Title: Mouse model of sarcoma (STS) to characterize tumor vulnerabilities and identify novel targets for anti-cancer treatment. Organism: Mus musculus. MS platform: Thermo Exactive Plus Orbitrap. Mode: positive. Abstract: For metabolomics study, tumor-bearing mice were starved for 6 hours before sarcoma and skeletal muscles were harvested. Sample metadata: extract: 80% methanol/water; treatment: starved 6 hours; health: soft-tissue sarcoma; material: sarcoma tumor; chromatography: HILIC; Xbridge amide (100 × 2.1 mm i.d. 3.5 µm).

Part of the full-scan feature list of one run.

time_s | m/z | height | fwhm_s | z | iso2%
478 | 389.180 | 1.5e6 | 5 | 1 | -
478 | 148.074 | 1.1e6 | 7 | - | -
478 | 495.124 | 6.5e5 | 6 | 1 | -
478 | 296.066 | 6.1e5 | 5 | - | -
478 | 259.108 | 5.9e5 | 6 | - | -
478 | 198.089 | 5.5e5 | 10 | - | -
478 | 184.073 | 5.4e5 | 6 | - | -
479 | 241.155 | 1.3e6 | 7 | 1 | -
479 | 176.128 | 1.1e6 | 6 | - | -
479 | 130.046 | 5.2e5 | 6 | - | -
480 | 84.044 | 2.0e7 | 8 | 1 | -
481 | 146.118 | 2.0e7 | 5 | 1 | -
481 | 216.063 | 1.0e7 | 6 | 1 | 1
481 | 106.050 | 8.1e6 | 7 | 1 | -
481 | 357.213 | 5.3e6 | 7 | 1 | 2
481 | 198.053 | 1.0e6 | 6 | 1 | -
481 | 104.111 | 9.0e5 | 9 | - | -
481 | 88.039 | 8.1e5 | 7 | - | -
481 | 238.045 | 5.7e5 | 6 | - | -
482 | 133.061 | 4.8e6 | 6 | 1 | -
482 | 142.027 | 3.5e6 | 12 | 1 | -
484 | 160.133 | 2.6e8 | 4 | 1 | -
484 | 176.103 | 1.8e7 | 5 | 1 | -
484 | 159.077 | 1.5e7 | 6 | 1 | -
484 | 113.071 | 1.5e6 | 5 | 1 | -
484 | 98.975 | 1.5e6 | 6 | - | -
484 | 140.002 | 9.4e5 | 14 | 1 | -
484 | 124.025 | 8.2e5 | 16 | 1 | 92
485 | 114.066 | 2.0e6 | 22 | - | -
485 | 427.095 | 1.1e6 | 6 | 1 | 10
485 | 198.085 | 1.0e6 | 7 | 1 | -
485 | 161.131 | 1.0e6 | 7 | 1 | -
486 | 360.150 | 1.2e6 | 7 | 1 | 3
486 | 84.045 | 9.3e5 | 11 | - | -
486 | 257.090 | 5.7e5 | 10 | - | -
491 | 132.077 | 4.5e7 | 15 | 1 | -
491 | 218.114 | 9.5e5 | 6 | - | -
491 | 157.080 | 9.2e5 | 15 | 1 | -
491 | 130.098 | 7.6e5 | 6 | - | -
491 | 90.055 | 7.1e5 | 14 | - | -
492 | 156.077 | 1.4e7 | 15 | 1 | -
492 | 203.053 | 2.2e6 | 6 | 1 | -
493 | 184.074 | 2.8e7 | 16 | 1 | 1
494 | 270.101 | 2.0e6 | 6 | 1 | 4
494 | 299.172 | 7.0e5 | 6 | 1 | -
494 | 105.110 | 6.1e5 | 5 | - | -
494 | 194.118 | 5.5e5 | 50 | 1 | -
496 | 118.086 | 4.0e6 | 17 | - | -
496 | 206.055 | 8.3e5 | 14 | - | -
496 | 165.051 | 5.4e5 | 37 | - | -
498 | 142.035 | 9.7e5 | 16 | 1 | 13
500 | 98.975 | 1.6e6 | 23 | - | -
501 | 351.159 | 5.3e5 | 8 | 1 | -
502 | 227.114 | 1.2e8 | 7 | 1 | -
502 | 110.071 | 5.3e6 | 8 | 1 | -
502 | 210.088 | 4.4e6 | 6 | 1 | -
502 | 249.096 | 2.4e6 | 6 | 1 | -
502 | 228.111 | 1.7e6 | 7 | - | -
502 | 181.109 | 1.2e6 | 7 | 1 | -
502 | 209.104 | 8.0e5 | 7 | - | -
502 | 265.070 | 7.3e5 | 6 | - | -
502 | 198.087 | 6.2e5 | 6 | - | -
503 | 467.236 | 2.1e6 | 6 | 1 | 4
503 | 424.196 | 1.0e6 | 11 | 1 | -
504 | 241.130 | 5.8e8 | 7 | 1 | 1
504 | 121.570 | 1.5e6 | 7 | - | -
504 | 168.113 | 1.1e6 | 7 | 1 | -
504 | 109.076 | 1.0e6 | 7 | 1 | 29
504 | 153.066 | 7.0e5 | 7 | 1 | -
504 | 126.103 | 7.0e5 | 7 | 1 | -
504 | 124.087 | 6.6e5 | 11 | 1 | -
506 | 121.068 | 1.3e7 | 7 | - | -
506 | 212.103 | 1.2e7 | 7 | 1 | -
506 | 170.093 | 9.0e6 | 8 | 1 | -
506 | 242.127 | 6.9e6 | 7 | - | -
506 | 263.112 | 6.2e6 | 7 | 1 | -
506 | 481.252 | 4.8e6 | 6 | 1 | 4
506 | 197.140 | 1.3e6 | 7 | 1 | -
506 | 279.086 | 8.8e5 | 7 | 1 | -
506 | 260.103 | 7.6e5 | 6 | - | -
506 | 224.103 | 7.2e5 | 7 | - | -
506 | 96.067 | 6.4e5 | 7 | - | -
506 | 503.235 | 5.1e5 | 6 | 1 | -
507 | 276.192 | 2.1e6 | 7 | 1 | -
507 | 522.203 | 8.5e5 | 6 | 1 | -
507 | 241.150 | 5.7e5 | 8 | - | -
508 | 176.165 | 3.3e6 | 12 | 1 | -
509 | 124.024 | 8.6e5 | 11 | 1 | -
510 | 132.077 | 1.4e7 | 9 | 1 | -
510 | 118.086 | 3.4e6 | 9 | - | -
510 | 282.120 | 2.0e6 | 8 | 1 | -
510 | 133.080 | 6.2e5 | 9 | 1 | -
512 | 137.071 | 3.2e6 | 10 | 1 | -
513 | 205.119 | 1.3e6 | 8 | 1 | -
520 | 242.642 | 9.3e5 | 7 | 2 | -
524 | 165.051 | 6.3e5 | 13 | 1 | -
526 | 118.086 | 3.6e6 | 19 | - | -
527 | 130.098 | 9.8e5 | 20 | 1 | -
527 | 128.071 | 6.5e5 | 15 | 1 | -
529 | 98.975 | 1.7e6 | 21 | - | -
529 | 142.035 | 1.4e6 | 25 | 1 | 15
529 | 165.051 | 5.9e5 | 7 | 1 | -
530 | 158.013 | 6.0e5 | 24 | 1 | -
534 | 160.902 | 2.1e6 | 6 | - | -
534 | 156.042 | 2.0e6 | 6 | 1 | 7
534 | 174.896 | 7.1e5 | 7 | - | -
536 | 94.930 | 1.3e7 | 12 | - | -
536 | 212.852 | 1.8e6 | 21 | - | -
536 | 314.788 | 7.3e5 | 5 | - | -
537 | 96.925 | 1.3e6 | 21 | - | -
537 | 84.911 | 8.4e5 | 5 | - | -
538 | 290.884 | 9.0e6 | 16 | - | -
538 | 372.829 | 6.2e6 | 14 | - | -
538 | 316.921 | 2.9e6 | 15 | 1 | 20
538 | 568.784 | 2.7e6 | 13 | 1 | 47
538 | 472.805 | 1.9e6 | 14 | - | -
538 | 486.838 | 1.7e6 | 13 | - | -
538 | 628.803 | 1.4e6 | 13 | - | -
538 | 414.898 | 1.2e6 | 14 | 1 | 28
538 | 584.815 | 1.0e6 | 13 | 1 | -
538 | 530.828 | 8.5e5 | 13 | 1 | 40
538 | 194.905 | 6.6e5 | 16 | - | -
539 | 136.940 | 1.2e8 | 16 | 1 | -
539 | 332.894 | 9.4e7 | 13 | 1 | 28
539 | 234.917 | 7.9e7 | 13 | 1 | 22
539 | 336.890 | 2.8e6 | 13 | 1 | 5
539 | 764.737 | 2.4e6 | 12 | 1 | 62
539 | 668.761 | 1.9e6 | 12 | 1 | 20
539 | 318.879 | 1.8e6 | 13 | - | -
539 | 862.714 | 1.3e6 | 10 | 1 | -
539 | 488.836 | 7.9e5 | 13 | - | -
539 | 667.763 | 7.9e5 | 12 | - | -
539 | 220.902 | 7.4e5 | 15 | - | -
539 | 334.875 | 6.7e5 | 16 | - | -
539 | 612.810 | 6.1e5 | 10 | - | -
539 | 514.833 | 5.2e5 | 12 | - | -
540 | 610.851 | 6.6e5 | 12 | 1 | 44
541 | 528.849 | 2.0e7 | 12 | 1 | 42
541 | 626.825 | 1.6e7 | 9 | 1 | 47
541 | 430.871 | 1.6e7 | 12 | 1 | 35
541 | 724.802 | 3.4e6 | 9 | 1 | 62
541 | 630.822 | 1.5e6 | 9 | 1 | 12
541 | 532.845 | 1.4e6 | 10 | 1 | 12
541 | 822.780 | 1.4e6 | 9 | 1 | 76
541 | 136.946 | 8.5e5 | 15 | - | -
541 | 512.875 | 8.0e5 | 13 | 1 | 35
541 | 122.925 | 7.4e5 | 16 | - | -
541 | 434.867 | 7.4e5 | 12 | - | -
541 | 586.813 | 6.4e5 | 13 | - | -
541 | 332.915 | 5.9e5 | 12 | - | -
541 | 728.800 | 5.3e5 | 9 | 1 | -
543 | 138.938 | 1.9e7 | 16 | 1 | 4
543 | 666.761 | 3.4e6 | 12 | - | -
543 | 137.944 | 2.8e6 | 16 | - | -
543 | 238.914 | 1.4e6 | 13 | 1 | -
543 | 864.714 | 9.7e5 | 10 | - | -
543 | 136.945 | 6.5e5 | 16 | 1 | 93
545 | 470.807 | 4.2e6 | 14 | 1 | -
545 | 374.827 | 2.1e6 | 14 | - | -
545 | 630.802 | 6.1e5 | 13 | 1 | 21
546 | 176.876 | 5.2e7 | 20 | 1 | 22
546 | 192.907 | 2.9e6 | 16 | - | -
546 | 292.882 | 2.6e6 | 16 | - | -
546 | 274.853 | 1.1e6 | 17 | - | -
546 | 180.872 | 8.8e5 | 19 | - | -
546 | 472.786 | 5.9e5 | 9 | - | -
546 | 428.796 | 5.6e5 | 12 | - | -
547 | 330.819 | 1.3e6 | 10 | 1 | 35
548 | 94.930 | 1.2e7 | 8 | - | -
548 | 96.928 | 2.0e6 | 21 | - | -
548 | 294.930 | 5.4e5 | 21 | - | -
552 | 94.930 | 1.1e7 | 6 | - | -
552 | 314.788 | 6.8e5 | 10 | - | -
554 | 156.042 | 2.1e6 | 13 | 1 | 8
554 | 142.035 | 7.1e5 | 8 | - | -
556 | 160.902 | 1.0e7 | 5 | 1 | 15
556 | 218.943 | 4.1e6 | 6 | 1 | 15
557 | 144.928 | 1.6e7 | 9 | 1 | 7
557 | 300.947 | 4.2e6 | 6 | 1 | 13
557 | 78.956 | 1.7e6 | 6 | - | -
557 | 382.950 | 1.3e6 | 6 | 1 | 15
557 | 258.936 | 9.7e5 | 5 | - | -
557 | 324.908 | 9.3e5 | 6 | - | -
557 | 250.892 | 8.0e5 | 5 | - | -
557 | 180.904 | 5.7e5 | 6 | - | -
558 | 284.973 | 1.9e7 | 9 | 1 | 7
558 | 202.970 | 7.2e6 | 9 | 1 | 7
558 | 120.966 | 3.8e6 | 11 | 1 | 7
558 | 242.962 | 3.8e6 | 9 | 1 | 8
558 | 308.934 | 3.4e6 | 9 | 1 | 6
558 | 390.937 | 1.4e6 | 9 | 1 | 5
558 | 266.923 | 1.2e6 | 8 | - | -
558 | 472.940 | 1.0e6 | 9 | 1 | -
558 | 464.953 | 8.4e5 | 8 | 1 | 15
558 | 348.926 | 5.3e5 | 11 | - | -
559 | 366.976 | 5.0e6 | 9 | 1 | 5
559 | 448.979 | 2.7e6 | 9 | 1 | 7
559 | 554.943 | 7.1e5 | 8 | 1 | 7
560 | 515.008 | 5.9e6 | 8 | 1 | 3
560 | 374.963 | 5.8e6 | 9 | 1 | 2
560 | 597.011 | 2.4e6 | 7 | 1 | 5
560 | 530.982 | 1.4e6 | 8 | 1 | 6
560 | 480.927 | 1.2e6 | 9 | 1 | -
560 | 679.014 | 1.1e6 | 7 | 1 | -
560 | 562.930 | 9.1e5 | 9 | 1 | -
560 | 414.956 | 8.5e5 | 9 | - | -
560 | 546.957 | 6.1e5 | 9 | 1 | 13
560 | 612.985 | 5.6e5 | 8 | - | -
561 | 268.999 | 7.6e7 | 9 | 1 | 1
561 | 104.992 | 5.9e7 | 12 | 1 | -
561 | 186.996 | 3.8e7 | 10 | 1 | 1
561 | 351.002 | 1.5e7 | 9 | 1 | 2
561 | 292.960 | 1.2e7 | 9 | 1 | 2
561 | 433.005 | 1.1e7 | 8 | 1 | 3
561 | 456.966 | 3.7e6 | 8 | 1 | 3
561 | 538.970 | 2.7e6 | 8 | 1 | 3
561 | 332.952 | 2.2e6 | 10 | 1 | -
561 | 620.972 | 1.5e6 | 8 | 1 | -
561 | 254.983 | 1.4e6 | 10 | 1 | -
561 | 496.959 | 8.1e5 | 8 | 1 | -
561 | 702.975 | 8.0e5 | 7 | 1 | -
561 | 644.934 | 6.0e5 | 9 | 1 | -
563 | 128.954 | 4.2e7 | 13 | 1 | 1
563 | 226.988 | 1.2e7 | 10 | 1 | 11
563 | 250.949 | 3.6e6 | 12 | 1 | 2
563 | 398.924 | 1.4e6 | 12 | 1 | -
563 | 164.930 | 1.3e6 | 17 | - | -
563 | 144.985 | 1.3e6 | 10 | - | -
563 | 210.957 | 5.6e5 | 13 | - | -
564 | 262.982 | 7.7e5 | 17 | 1 | -
565 | 274.910 | 7.5e5 | 20 | - | -
568 | 142.948 | 6.4e5 | 19 | - | -
568 | 168.946 | 5.8e5 | 17 | - | -
570 | 140.068 | 8.2e5 | 13 | 1 | -
571 | 95.060 | 2.8e6 | 4 | - | -
573 | 95.060 | 5.8e6 | 11 | - | -
573 | 98.975 | 1.4e6 | 11 | - | -
576 | 165.051 | 5.5e5 | 10 | - | -
582 | 112.087 | 1.3e7 | 17 | 1 | -
582 | 95.060 | 5.9e6 | 19 | 1 | -
582 | 113.090 | 7.1e5 | 24 | - | -
583 | 83.060 | 5.4e5 | 23 | 1 | -
585 | 98.975 | 2.0e6 | 12 | - | -
586 | 118.086 | 3.4e6 | 34 | - | -
586 | 165.051 | 8.0e5 | 29 | - | -
586 | 156.077 | 7.9e5 | 56 | - | -
586 | 124.025 | 5.9e5 | 49 | - | -
600 | 116.986 | 5.2e5 | 34 | - | -
614 | 301.153 | 8.2e5 | 9 | 1 | 2
625 | 246.181 | 1.0e7 | 16 | 1 | 1
625 | 203.151 | 4.6e6 | 24 | 1 | -
626 | 357.250 | 6.4e6 | 13 | 1 | 2
628 | 179.129 | 8.5e6 | 13 | 2 | -
628 | 98.975 | 2.0e6 | 9 | - | -
631 | 84.081 | 8.7e5 | 4 | - | -
633 | 156.077 | 6.1e5 | 19 | 1 | -
635 | 161.129 | 3.4e6 | 11 | 1 | 1
635 | 191.139 | 1.4e6 | 11 | 1 | 1
635 | 399.145 | 5.9e5 | 12 | 1 | 5
636 | 130.086 | 1.0e7 | 13 | 1 | -
636 | 84.081 | 4.1e6 | 13 | 1 | -
636 | 169.095 | 1.1e6 | 11 | - | -
636 | 131.090 | 6.9e5 | 13 | 1 | -
637 | 189.160 | 2.2e7 | 15 | 1 | -
637 | 147.113 | 1.5e7 | 12 | 1 | -
637 | 84.081 | 3.8e6 | 7 | 1 | -
637 | 148.116 | 1.1e6 | 12 | 1 | -
639 | 132.077 | 3.4e6 | 44 | 1 | -
640 | 124.025 | 9.4e5 | 29 | - | -
640 | 300.690 | 5.8e5 | 11 | 2 | -
641 | 98.975 | 1.8e6 | 11 | - | -
643 | 175.119 | 4.1e7 | 19 | 1 | -
643 | 176.117 | 5.7e5 | 19 | 1 | -
647 | 140.002 | 1.4e6 | 67 | - | -
661 | 123.055 | 6.9e5 | 91 | - | -
663 | 88.076 | 6.5e5 | 110 | - | -
672 | 98.975 | 1.5e6 | 6 | - | -
672 | 124.025 | 5.6e5 | 12 | - | -
683 | 98.975 | 1.5e6 | 16 | - | -
683 | 124.025 | 6.5e5 | 25 | - | -
683 | 88.076 | 5.8e5 | 16 | - | -
691 | 98.976 | 1.1e6 | 9 | - | -
695 | 88.076 | 5.9e5 | 13 | - | -
705 | 124.025 | 5.8e5 | 14 | - | -
724 | 123.055 | 6.3e5 | 32 | - | -
725 | 124.025 | 6.6e5 | 13 | - | -
733 | 124.025 | 6.2e5 | 22 | - | -
